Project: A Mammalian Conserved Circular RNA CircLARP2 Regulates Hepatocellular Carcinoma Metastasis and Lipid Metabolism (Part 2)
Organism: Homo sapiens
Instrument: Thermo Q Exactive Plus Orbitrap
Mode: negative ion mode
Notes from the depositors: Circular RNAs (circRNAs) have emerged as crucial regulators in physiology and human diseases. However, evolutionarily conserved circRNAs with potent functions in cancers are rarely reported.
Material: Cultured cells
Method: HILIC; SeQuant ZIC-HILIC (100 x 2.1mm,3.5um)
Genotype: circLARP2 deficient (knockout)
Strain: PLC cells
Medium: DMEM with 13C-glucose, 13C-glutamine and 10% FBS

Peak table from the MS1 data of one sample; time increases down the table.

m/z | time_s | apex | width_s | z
346.862 | 424 | 2.2e5 | 27 | -
437.342 | 424 | 1.9e5 | 2 | 1
102.957 | 425 | 6.5e5 | 17 | -
102.957 | 428 | 6.7e5 | 3 | -
738.825 | 429 | 1.4e5 | 4 | -
430.925 | 429 | 4.5e5 | 27 | 1
294.950 | 429 | 3.0e5 | 35 | -
488.840 | 429 | 1.7e5 | 16 | 1
114.934 | 429 | 4.4e5 | 28 | -
285.878 | 429 | 3.8e5 | 26 | -
410.860 | 429 | 2.7e5 | 38 | -
118.927 | 429 | 2.5e5 | 12 | -
395.259 | 429 | 2.3e5 | 2 | -
335.907 | 429 | 1.9e5 | 26 | -
590.825 | 429 | 1.7e5 | 38 | -
397.894 | 429 | 1.7e5 | 37 | -
443.248 | 429 | 4.7e5 | 2 | -
915.600 | 429 | 2.6e5 | 2 | 1
508.341 | 429 | 1.8e5 | 2 | -
104.929 | 429 | 1.5e5 | 39 | -
118.927 | 432 | 2.1e5 | 2 | -
478.847 | 432 | 2.0e5 | 33 | -
185.911 | 432 | 1.7e5 | 26 | -
664.815 | 432 | 1.6e5 | 18 | -
522.837 | 432 | 1.4e5 | 38 | -
400.884 | 432 | 1.4e5 | 14 | -
102.957 | 433 | 7.0e5 | 8 | -
392.865 | 433 | 3.0e5 | 27 | -
199.931 | 433 | 3.0e5 | 39 | 1
215.922 | 433 | 2.9e5 | 26 | -
324.878 | 433 | 2.6e5 | 27 | -
182.900 | 433 | 1.8e5 | 8 | -
196.937 | 433 | 1.6e5 | 27 | -
278.875 | 433 | 1.5e5 | 37 | -
170.944 | 433 | 3.2e5 | 40 | -
668.841 | 433 | 5.1e5 | 38 | 1
860.848 | 433 | 3.6e5 | 20 | -
444.891 | 433 | 2.7e5 | 31 | -
333.938 | 433 | 2.2e5 | 38 | -
250.965 | 433 | 2.2e5 | 39 | -
550.825 | 433 | 1.9e5 | 26 | -
607.858 | 433 | 1.4e5 | 21 | -
578.870 | 434 | 7.3e5 | 38 | -
674.844 | 434 | 4.2e5 | 25 | -
736.829 | 434 | 3.8e5 | 38 | -
596.828 | 434 | 1.6e5 | 25 | -
890.569 | 434 | 1.6e5 | 6 | -
670.837 | 434 | 2.6e5 | 9 | -
648.855 | 434 | 2.0e5 | 18 | -
521.914 | 434 | 3.4e5 | 32 | -
872.804 | 434 | 1.7e5 | 11 | -
702.876 | 434 | 1.4e5 | 20 | -
470.881 | 435 | 9.0e5 | 27 | -
226.963 | 435 | 8.5e5 | 40 | -
466.873 | 435 | 3.5e5 | 38 | -
566.900 | 435 | 2.6e5 | 26 | -
804.817 | 436 | 2.1e5 | 21 | -
546.835 | 436 | 1.5e5 | 21 | -
469.913 | 436 | 1.5e5 | 31 | -
618.812 | 436 | 1.4e5 | 20 | -
296.890 | 436 | 2.1e5 | 38 | -
282.883 | 436 | 1.9e5 | 26 | -
658.813 | 436 | 1.7e5 | 10 | -
359.296 | 437 | 2.9e5 | 2 | -
361.302 | 437 | 1.8e5 | 2 | -
398.886 | 438 | 8.8e5 | 39 | -
453.926 | 438 | 3.6e5 | 37 | -
313.909 | 438 | 2.7e5 | 25 | -
318.952 | 438 | 2.1e5 | 38 | -
460.853 | 438 | 1.9e5 | 26 | -
118.927 | 438 | 1.7e5 | 2 | -
181.976 | 438 | 1.5e5 | 40 | -
537.901 | 438 | 1.4e5 | 14 | -
102.957 | 438 | 7.5e5 | 2 | -
118.927 | 440 | 2.3e5 | 2 | -
866.567 | 440 | 1.5e5 | 4 | -
646.857 | 440 | 4.7e5 | 32 | -
223.841 | 440 | 3.4e5 | 26 | -
539.870 | 440 | 1.7e5 | 21 | -
129.976 | 440 | 4.0e5 | 34 | -
810.819 | 441 | 1.8e5 | 20 | -
376.903 | 441 | 2.8e5 | 38 | -
414.850 | 441 | 2.2e5 | 39 | -
522.914 | 441 | 1.6e5 | 17 | -
580.399 | 442 | 2.5e5 | 2 | 1
527.395 | 443 | 1.4e5 | 2 | -
902.609 | 443 | 1.3e5 | 3 | 1
424.928 | 443 | 1.3e5 | 18 | -
374.906 | 443 | 8.7e5 | 38 | -
510.882 | 443 | 8.4e5 | 38 | -
266.919 | 443 | 8.2e5 | 39 | -
538.869 | 443 | 7.6e5 | 26 | -
308.916 | 443 | 4.9e5 | 39 | -
240.929 | 443 | 4.2e5 | 39 | -
409.311 | 443 | 4.1e5 | 2 | 1
498.913 | 443 | 3.3e5 | 26 | -
634.888 | 443 | 1.8e5 | 21 | -
298.887 | 443 | 1.3e5 | 8 | -
188.903 | 444 | 3.4e5 | 40 | -
401.925 | 444 | 1.5e5 | 19 | -
